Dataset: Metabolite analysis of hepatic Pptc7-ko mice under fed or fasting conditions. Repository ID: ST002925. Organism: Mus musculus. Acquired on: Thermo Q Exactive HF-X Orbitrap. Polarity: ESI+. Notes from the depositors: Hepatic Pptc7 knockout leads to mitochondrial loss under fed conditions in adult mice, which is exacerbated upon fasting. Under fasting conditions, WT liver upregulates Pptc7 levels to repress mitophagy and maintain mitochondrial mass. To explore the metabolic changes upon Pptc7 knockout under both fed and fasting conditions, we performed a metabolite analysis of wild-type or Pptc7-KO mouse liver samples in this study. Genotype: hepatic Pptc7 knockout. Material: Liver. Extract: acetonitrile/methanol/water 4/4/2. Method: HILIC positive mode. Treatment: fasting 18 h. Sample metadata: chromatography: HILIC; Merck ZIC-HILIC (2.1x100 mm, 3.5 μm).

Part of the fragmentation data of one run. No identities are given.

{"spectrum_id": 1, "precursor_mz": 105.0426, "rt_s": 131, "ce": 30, "msms": [[87.8863, 100], [73.9969, 90]]}

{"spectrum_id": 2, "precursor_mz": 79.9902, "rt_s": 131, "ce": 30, "msms": [[53.0393, 100]]}

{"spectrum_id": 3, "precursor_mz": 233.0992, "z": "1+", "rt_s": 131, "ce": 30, "msms": [[233.0994, 100], [190.1589, 1]]}

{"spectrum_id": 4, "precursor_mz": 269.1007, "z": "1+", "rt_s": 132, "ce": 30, "msms": [[136.0618, 100], [137.0650, 92], [137.0589, 32]]}

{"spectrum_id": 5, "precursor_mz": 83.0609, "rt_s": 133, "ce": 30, "msms": [[83.0609, 100], [56.0502, 3]]}

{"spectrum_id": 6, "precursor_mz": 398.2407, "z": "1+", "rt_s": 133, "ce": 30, "msms": [[398.2411, 100], [398.4347, 2]]}

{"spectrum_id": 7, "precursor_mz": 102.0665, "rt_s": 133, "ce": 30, "msms": [[61.0402, 100], [60.0814, 84], [58.0658, 70]]}

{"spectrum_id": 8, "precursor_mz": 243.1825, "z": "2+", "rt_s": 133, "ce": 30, "msms": [[102.0917, 100], [302.1960, 73], [243.1828, 36], [123.1170, 34], [62.0607, 16], [424.3051, 14], [303.1995, 6], [81.0704, 6], [128.1071, 4]]}

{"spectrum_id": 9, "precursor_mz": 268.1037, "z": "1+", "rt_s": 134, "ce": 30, "msms": [[136.0618, 100]]}

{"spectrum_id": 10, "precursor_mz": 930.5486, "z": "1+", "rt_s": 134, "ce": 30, "msms": [[136.0618, 100], [268.1037, 26]]}

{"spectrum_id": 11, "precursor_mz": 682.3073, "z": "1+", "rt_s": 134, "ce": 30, "msms": [[136.0617, 100], [268.1036, 27]]}

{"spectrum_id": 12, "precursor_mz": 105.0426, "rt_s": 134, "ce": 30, "msms": [[89.1334, 100], [73.1481, 95], [53.5766, 85], [53.9880, 85], [67.7286, 83], [74.4838, 82]]}
